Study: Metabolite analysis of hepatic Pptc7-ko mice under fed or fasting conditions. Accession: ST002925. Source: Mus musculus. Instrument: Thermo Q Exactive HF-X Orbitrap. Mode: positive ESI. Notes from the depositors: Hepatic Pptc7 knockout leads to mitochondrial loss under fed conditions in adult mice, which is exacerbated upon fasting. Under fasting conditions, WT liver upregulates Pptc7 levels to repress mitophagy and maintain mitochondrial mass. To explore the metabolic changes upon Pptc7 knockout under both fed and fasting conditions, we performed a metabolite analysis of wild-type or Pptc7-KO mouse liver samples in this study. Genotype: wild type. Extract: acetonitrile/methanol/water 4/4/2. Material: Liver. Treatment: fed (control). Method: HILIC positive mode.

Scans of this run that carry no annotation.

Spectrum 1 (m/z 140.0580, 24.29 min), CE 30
m/z 140.0581, 65; 122.0715, 3; 122.0476, 4; 99.0558, 23; 99.0319, 5; 98.0718, 2; 81.0216, 33; 69.9931, 9; 58.0295, 100; 57.0454, 4.

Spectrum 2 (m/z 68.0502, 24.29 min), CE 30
m/z 68.0502, 100; 68.0332, 41; 68.0268, 10; 67.0298, 1.

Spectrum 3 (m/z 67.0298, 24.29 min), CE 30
m/z 67.0299, 100; 65.0394, 1.

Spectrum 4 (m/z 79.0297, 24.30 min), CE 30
m/z 79.0297, 100; 77.0392, 11; 63.9985, 5; 55.0186, 2; 53.9982, 2; 53.0393, 18; 53.0029, 7; 52.0189, 63; 51.0237, 5; 50.2423, 1.

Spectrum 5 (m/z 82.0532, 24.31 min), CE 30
m/z 82.0532, 100; 62.9704, 24; 55.0379, 89; 54.0345, 62; 53.9981, 26.

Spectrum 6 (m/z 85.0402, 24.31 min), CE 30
m/z 85.0403, 100; 68.0251, 1; 67.0549, 1; 57.0707, 1; 57.0536, 1; 57.0343, 2; 56.0503, 1.

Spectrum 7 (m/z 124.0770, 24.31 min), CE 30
m/z 85.8903, 21; 83.0609, 100; 83.0566, 44; 82.0532, 20; 80.0959, 19.

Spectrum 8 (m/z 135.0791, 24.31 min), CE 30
m/z 135.0793, 35; 108.0687, 2; 108.0434, 8; 107.0859, 2; 95.0607, 4; 94.0531, 71; 93.0453, 100; 84.0324, 10; 83.0247, 4; 68.0376, 3.

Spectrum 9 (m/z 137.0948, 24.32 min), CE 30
m/z 137.0950, 29; 96.0561, 3; 95.0861, 4; 95.0609, 9; 93.0703, 3; 91.0547, 3; 81.0705, 3; 68.0501, 3; 55.0424, 100; 54.0346, 27.

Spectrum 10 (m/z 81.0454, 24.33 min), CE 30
m/z 81.0453, 29; 79.0549, 4; 54.0346, 100; 53.9982, 3; 53.0393, 1.

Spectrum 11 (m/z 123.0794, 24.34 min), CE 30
m/z 106.9364, 3; 102.1969, 2; 90.3583, 3; 82.0532, 100; 78.3371, 2; 61.3214, 2; 50.7194, 2.

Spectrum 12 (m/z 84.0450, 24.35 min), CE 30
m/z 84.0451, 100; 56.0503, 37; 53.0030, 1.

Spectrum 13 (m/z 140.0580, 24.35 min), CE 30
m/z 140.0582, 64; 122.0478, 5; 99.0558, 22; 99.0319, 7; 98.0717, 4; 81.0216, 43; 69.9931, 10; 58.0295, 100; 57.0454, 3; 53.0268, 2.

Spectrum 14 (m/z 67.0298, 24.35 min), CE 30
m/z 67.0549, 1; 67.0298, 100.

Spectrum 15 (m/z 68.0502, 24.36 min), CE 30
m/z 68.0502, 100; 53.9981, 1; 53.0029, 1.

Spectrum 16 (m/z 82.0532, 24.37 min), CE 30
m/z 82.0531, 100; 55.0379, 80; 54.0344, 31.

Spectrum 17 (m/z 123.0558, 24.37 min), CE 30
m/z 113.5694, 2; 113.1913, 2; 96.6588, 2; 82.0532, 100; 80.1376, 2; 65.8677, 2; 63.7621, 2; 56.3746, 2.

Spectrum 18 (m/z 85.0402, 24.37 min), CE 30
m/z 85.0403, 100; 68.0250, 1; 67.0549, 1; 57.0706, 1; 57.0536, 2; 57.0454, 1; 57.0342, 1; 56.0502, 1.

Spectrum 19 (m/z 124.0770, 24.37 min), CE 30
m/z 106.9911, 22; 83.0609, 100; 83.0566, 53; 82.0532, 35; 63.9167, 19.

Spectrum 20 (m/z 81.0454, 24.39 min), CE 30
m/z 81.0454, 27; 79.0549, 3; 54.0346, 100; 53.9982, 3.

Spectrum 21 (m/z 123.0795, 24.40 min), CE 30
m/z 108.1080, 2; 101.9822, 2; 82.0531, 100; 67.9932, 2.

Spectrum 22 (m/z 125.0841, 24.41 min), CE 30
m/z 125.0840, 100; 84.0642, 24; 83.0608, 19; 83.0565, 9.

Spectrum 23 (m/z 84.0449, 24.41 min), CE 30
m/z 84.0451, 100; 56.0502, 37; 53.0029, 1.

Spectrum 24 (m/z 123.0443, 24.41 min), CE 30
m/z 121.1178, 2; 114.1485, 2; 108.0579, 2; 95.9031, 2; 82.0532, 100; 77.9545, 2; 57.0356, 2.

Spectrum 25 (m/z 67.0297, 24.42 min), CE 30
m/z 67.0298, 100; 65.0393, 1.

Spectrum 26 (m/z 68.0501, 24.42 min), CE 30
m/z 68.0502, 100; 68.0331, 41; 68.0267, 9; 67.0297, 1.

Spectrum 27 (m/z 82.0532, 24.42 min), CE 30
m/z 82.0532, 100; 67.0297, 38; 55.0379, 63; 54.0346, 20.

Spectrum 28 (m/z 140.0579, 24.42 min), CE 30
m/z 140.0580, 76; 122.0475, 5; 99.0557, 28; 99.0319, 4; 98.0718, 4; 81.0215, 32; 69.9930, 12; 58.0295, 100; 57.0454, 4; 53.0267, 2.

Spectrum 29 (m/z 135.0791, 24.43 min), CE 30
m/z 135.0793, 34; 108.0435, 9; 107.0862, 3; 95.0609, 2; 94.0531, 74; 93.0453, 100; 84.0324, 10; 83.0246, 2; 79.0550, 2; 68.0376, 2.

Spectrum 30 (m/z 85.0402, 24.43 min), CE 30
m/z 85.0403, 100; 68.0250, 1; 67.0548, 1; 57.0536, 2; 57.0342, 2; 56.0501, 1.

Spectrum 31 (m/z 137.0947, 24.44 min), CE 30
m/z 137.0950, 31; 109.0646, 2; 96.0561, 3; 95.0608, 7; 93.0705, 3; 91.0547, 3; 81.0705, 5; 81.0453, 2; 55.0424, 100; 54.0346, 27.

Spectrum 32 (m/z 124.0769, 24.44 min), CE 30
m/z 83.0610, 100; 83.0565, 67; 83.0500, 37; 82.0531, 43; 75.0436, 28.

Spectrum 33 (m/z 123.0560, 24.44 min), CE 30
m/z 117.9131, 2; 109.3293, 1; 95.6949, 2; 82.7468, 1; 82.0532, 100; 61.6796, 1; 59.0846, 1; 54.2910, 2.

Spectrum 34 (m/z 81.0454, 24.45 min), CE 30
m/z 81.0454, 28; 79.0549, 4; 54.0346, 100; 53.9982, 3; 53.0393, 1.

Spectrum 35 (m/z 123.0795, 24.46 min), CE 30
m/z 119.4465, 2; 82.0532, 100; 80.6293, 2; 67.3314, 2; 65.8237, 2; 63.8578, 2; 62.0654, 2.

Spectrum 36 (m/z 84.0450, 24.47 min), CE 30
m/z 84.0451, 100; 56.0503, 36; 53.0030, 1.

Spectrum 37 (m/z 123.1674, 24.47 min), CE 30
m/z 121.3059, 2; 116.3409, 2; 102.9783, 2; 93.7364, 2; 88.3862, 2; 82.0532, 100; 79.9599, 2; 62.3348, 2; 62.1198, 2.

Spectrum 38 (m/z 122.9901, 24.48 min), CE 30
m/z 109.3711, 2; 82.0532, 100; 71.1329, 2; 70.3067, 2; 61.6089, 2.

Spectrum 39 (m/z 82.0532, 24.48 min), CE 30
m/z 82.0532, 100; 55.0379, 30; 55.0316, 19; 54.0345, 21; 53.9981, 17.

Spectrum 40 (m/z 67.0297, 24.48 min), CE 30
m/z 67.0549, 2; 67.0299, 100.

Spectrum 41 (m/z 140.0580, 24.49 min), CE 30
m/z 140.0581, 69; 122.0478, 3; 99.0558, 23; 99.0319, 5; 98.0718, 4; 81.0216, 34; 69.9931, 8; 58.0295, 100; 57.0454, 3; 52.0190, 2.

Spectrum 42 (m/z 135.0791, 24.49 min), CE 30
m/z 135.0794, 38; 108.0686, 2; 108.0435, 9; 107.0609, 2; 95.0609, 3; 94.0531, 70; 93.0453, 100; 84.0324, 11; 83.0247, 3; 68.0377, 3.

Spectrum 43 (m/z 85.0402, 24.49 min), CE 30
m/z 85.0403, 100; 67.0549, 1; 57.0536, 2; 57.0342, 2.

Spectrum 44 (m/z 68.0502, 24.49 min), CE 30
m/z 68.0861, 1; 68.0502, 100; 68.0331, 45; 68.0268, 9; 67.0298, 1.

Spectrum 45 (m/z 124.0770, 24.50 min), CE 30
m/z 121.1138, 25; 100.0386, 23; 85.8867, 24; 83.0610, 100; 83.0565, 93; 82.0533, 53.

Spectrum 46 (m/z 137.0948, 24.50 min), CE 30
m/z 137.0950, 32; 96.0561, 4; 95.0860, 3; 95.0609, 11; 93.0704, 3; 91.0548, 3; 81.0705, 4; 81.0454, 3; 55.0424, 100; 54.0346, 26.

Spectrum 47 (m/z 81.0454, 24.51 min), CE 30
m/z 81.0454, 28; 79.0549, 3; 54.0346, 100; 53.9982, 3; 53.0393, 1.

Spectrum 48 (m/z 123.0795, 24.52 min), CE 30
m/z 104.8833, 2; 85.8874, 2; 82.0532, 100; 79.9049, 2; 63.9213, 2.

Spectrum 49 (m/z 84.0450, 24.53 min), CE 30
m/z 84.0451, 100; 56.0503, 38; 53.0030, 1.

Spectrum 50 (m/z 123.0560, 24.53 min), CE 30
m/z 89.9964, 2; 82.0532, 100; 63.9626, 2; 60.8931, 2.

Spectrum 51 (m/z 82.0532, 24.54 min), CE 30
m/z 82.0531, 100; 67.0298, 27; 65.9668, 14; 55.0379, 45; 54.0346, 30.

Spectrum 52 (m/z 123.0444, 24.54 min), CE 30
m/z 85.8874, 1; 82.0532, 100; 77.0090, 1; 56.0861, 1; 53.0557, 1.

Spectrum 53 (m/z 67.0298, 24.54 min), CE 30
m/z 67.0549, 1; 67.0299, 100.

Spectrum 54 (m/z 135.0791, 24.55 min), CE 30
m/z 135.0792, 37; 108.0685, 2; 108.0434, 9; 107.0859, 5; 95.0609, 3; 94.0531, 76; 93.0453, 100; 84.0324, 9; 83.0246, 4; 68.0376, 2.

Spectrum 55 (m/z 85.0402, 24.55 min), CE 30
m/z 85.0402, 100; 67.0549, 1; 57.0706, 1; 57.0535, 2; 57.0342, 2.

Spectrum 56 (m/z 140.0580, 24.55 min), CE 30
m/z 140.0582, 61; 122.0477, 5; 99.0558, 24; 99.0320, 4; 98.0718, 4; 81.0215, 32; 73.9012, 1; 69.9930, 8; 58.0295, 100; 57.0455, 4.

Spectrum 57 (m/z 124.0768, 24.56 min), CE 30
m/z 111.9004, 19; 85.8864, 29; 83.0610, 100; 83.0565, 83; 82.0531, 28; 74.8809, 23; 51.0225, 19.

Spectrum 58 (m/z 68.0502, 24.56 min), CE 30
m/z 68.0862, 1; 68.0502, 100; 68.0332, 38; 68.0268, 10; 67.0298, 1.

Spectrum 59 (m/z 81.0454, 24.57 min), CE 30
m/z 81.0454, 29; 79.0549, 4; 54.0346, 100; 53.9982, 3; 53.0394, 1.

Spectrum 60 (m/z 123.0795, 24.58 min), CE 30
m/z 111.8698, 3; 82.0532, 100; 56.8992, 2; 53.0798, 2.

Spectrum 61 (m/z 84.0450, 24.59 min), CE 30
m/z 84.0451, 100; 56.0503, 32; 53.0030, 1.

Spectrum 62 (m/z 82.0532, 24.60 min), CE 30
m/z 82.0533, 100; 67.0297, 29; 55.0380, 72; 54.0346, 31; 51.0320, 28.

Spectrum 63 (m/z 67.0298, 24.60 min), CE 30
m/z 67.0299, 100; 65.0393, 1.

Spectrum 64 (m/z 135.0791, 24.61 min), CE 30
m/z 135.0793, 39; 108.0435, 8; 107.0859, 5; 95.0610, 2; 94.0531, 79; 93.0453, 100; 84.0323, 9; 83.0246, 4; 79.0549, 2; 68.0376, 2.

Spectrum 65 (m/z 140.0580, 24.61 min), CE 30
m/z 140.0581, 87; 122.0478, 4; 119.1085, 2; 99.0557, 22; 99.0319, 6; 98.0718, 4; 81.0215, 39; 69.9930, 13; 58.0295, 100; 57.0454, 4.

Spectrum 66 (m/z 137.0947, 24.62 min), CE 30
m/z 137.0949, 35; 110.0715, 3; 109.0642, 3; 96.0560, 4; 95.0860, 3; 95.0608, 12; 93.0704, 4; 81.0704, 3; 55.0424, 100; 54.0346, 25.

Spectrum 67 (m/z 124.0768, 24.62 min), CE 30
m/z 83.0610, 100; 83.0565, 70; 82.0531, 40.

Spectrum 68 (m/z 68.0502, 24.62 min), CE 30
m/z 68.0502, 100; 68.0332, 40; 68.0268, 9; 67.0298, 1.

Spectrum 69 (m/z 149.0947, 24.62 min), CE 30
m/z 121.0400, 6; 121.0288, 22; 108.0686, 9; 108.0561, 4; 107.0608, 2; 93.0340, 3; 85.8892, 2; 68.0500, 2; 67.0298, 100; 65.0394, 7.

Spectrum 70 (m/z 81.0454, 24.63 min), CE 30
m/z 81.0454, 28; 79.0549, 3; 54.0347, 100; 53.9982, 3.

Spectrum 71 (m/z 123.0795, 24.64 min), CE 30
m/z 82.0532, 100; 72.9612, 2; 67.2136, 2; 67.0518, 2.

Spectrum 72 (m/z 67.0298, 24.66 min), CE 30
m/z 67.0299, 100; 65.0394, 1.

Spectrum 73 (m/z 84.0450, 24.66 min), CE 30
m/z 84.0451, 100; 56.0503, 32; 53.0030, 1.

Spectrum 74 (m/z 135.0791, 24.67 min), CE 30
m/z 135.0793, 39; 108.0687, 3; 108.0435, 8; 107.0861, 4; 95.0609, 3; 94.0531, 70; 93.0453, 100; 84.0324, 11; 83.0246, 3; 68.0376, 2.

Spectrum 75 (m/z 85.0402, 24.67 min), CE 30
m/z 85.0403, 100; 68.0251, 1; 67.0549, 1; 57.0536, 1; 57.0342, 1; 56.0503, 1.

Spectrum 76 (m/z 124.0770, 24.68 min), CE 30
m/z 103.9856, 15; 83.0610, 100; 83.0565, 40; 82.0530, 25; 63.9554, 16; 56.0814, 13.

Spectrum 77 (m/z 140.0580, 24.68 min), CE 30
m/z 140.0581, 75; 122.0478, 3; 110.8658, 2; 99.0558, 22; 99.0319, 5; 98.0717, 4; 81.0216, 34; 69.9931, 12; 58.0295, 100; 57.0455, 3.

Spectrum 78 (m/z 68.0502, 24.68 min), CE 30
m/z 68.0502, 100; 68.0331, 38; 68.0268, 10; 67.0297, 1.

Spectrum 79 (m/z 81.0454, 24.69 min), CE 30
m/z 81.0454, 29; 79.0549, 4; 54.0346, 100; 53.9982, 3.

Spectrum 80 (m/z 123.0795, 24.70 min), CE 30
m/z 82.0532, 100; 80.8916, 2; 78.0280, 2; 77.0290, 2; 70.9546, 2; 62.0206, 2; 51.9458, 2; 50.9578, 2.

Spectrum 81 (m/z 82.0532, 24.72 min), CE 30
m/z 82.0532, 100; 67.0298, 18; 61.9527, 18; 56.0809, 19; 55.0380, 67; 54.0345, 28.

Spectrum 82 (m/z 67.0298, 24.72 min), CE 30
m/z 67.0298, 100; 65.0393, 1.

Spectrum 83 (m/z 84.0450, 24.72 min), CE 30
m/z 84.0451, 100; 56.0503, 34; 53.0029, 1.

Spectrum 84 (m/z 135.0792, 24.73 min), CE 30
m/z 135.0793, 36; 108.0688, 2; 108.0435, 10; 107.0860, 2; 95.0609, 2; 94.0532, 72; 93.0454, 100; 91.0548, 2; 84.0325, 10; 83.0246, 3.

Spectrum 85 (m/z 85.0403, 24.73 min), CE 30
m/z 85.0403, 100; 68.0250, 1; 67.0549, 1; 57.0706, 1; 57.0536, 2; 57.0455, 1; 57.0342, 2; 56.0502, 1.

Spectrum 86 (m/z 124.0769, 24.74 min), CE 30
m/z 109.8628, 22; 101.1234, 22; 85.8886, 21; 83.0612, 100; 83.0565, 61; 82.0532, 39; 51.9710, 21.

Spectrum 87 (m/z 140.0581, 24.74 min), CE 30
m/z 140.0581, 70; 122.0715, 3; 122.0475, 3; 99.0558, 27; 99.0320, 6; 98.0718, 4; 81.0216, 30; 69.9931, 8; 58.0295, 100; 57.0454, 4.

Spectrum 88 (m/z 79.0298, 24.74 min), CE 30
m/z 79.0298, 100; 77.0392, 10; 67.8433, 1; 63.9985, 4; 60.4214, 1; 53.9982, 2; 53.0394, 19; 53.0030, 7; 52.0190, 65; 51.0237, 6.

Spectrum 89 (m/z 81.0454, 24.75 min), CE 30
m/z 81.0454, 31; 79.0549, 4; 54.0347, 100; 53.9982, 3; 53.0393, 1.

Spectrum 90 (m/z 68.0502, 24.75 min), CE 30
m/z 68.0502, 100; 68.0332, 45; 68.0268, 9; 67.0297, 1.

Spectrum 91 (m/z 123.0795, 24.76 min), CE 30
m/z 111.3402, 3; 107.2447, 3; 102.8280, 3; 96.1318, 3; 94.0962, 3; 83.3090, 2; 82.0532, 100; 79.8387, 3; 78.5212, 3; 77.2208, 3.

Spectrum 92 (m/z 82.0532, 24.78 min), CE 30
m/z 82.0532, 100; 67.0296, 13; 55.0379, 71; 54.0346, 31.

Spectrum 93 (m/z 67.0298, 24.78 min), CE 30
m/z 67.0655, 1; 67.0549, 1; 67.0299, 100; 66.9934, 1.

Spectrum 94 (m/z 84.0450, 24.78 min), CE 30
m/z 84.0451, 100; 56.0503, 31; 53.0029, 1.

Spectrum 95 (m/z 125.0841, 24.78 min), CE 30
m/z 125.0842, 100; 98.9686, 10; 84.0643, 32; 83.0610, 16; 51.0031, 8.

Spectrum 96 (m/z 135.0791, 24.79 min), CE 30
m/z 135.0797, 41; 108.0690, 3; 108.0435, 8; 107.0863, 3; 95.0613, 3; 94.0531, 73; 93.0453, 100; 84.0324, 11; 68.0378, 3; 56.0378, 2.

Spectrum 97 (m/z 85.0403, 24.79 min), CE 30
m/z 85.0403, 100; 68.0250, 1; 67.0550, 1; 57.0706, 1; 57.0535, 1; 57.0343, 2; 56.0502, 1.

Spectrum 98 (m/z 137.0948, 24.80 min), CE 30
m/z 137.0949, 35; 96.0561, 5; 95.0862, 3; 95.0608, 12; 93.0705, 3; 91.0548, 3; 81.0706, 4; 68.0501, 4; 55.0424, 100; 54.0346, 29.

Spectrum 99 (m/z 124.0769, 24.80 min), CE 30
m/z 83.0611, 100; 83.0565, 50; 83.0505, 15; 82.0532, 40.

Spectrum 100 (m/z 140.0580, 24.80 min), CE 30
m/z 140.0581, 61; 122.0478, 4; 99.0558, 26; 99.0320, 6; 98.0718, 4; 81.0216, 32; 69.9930, 8; 58.0295, 100; 57.0454, 4; 53.0268, 2.
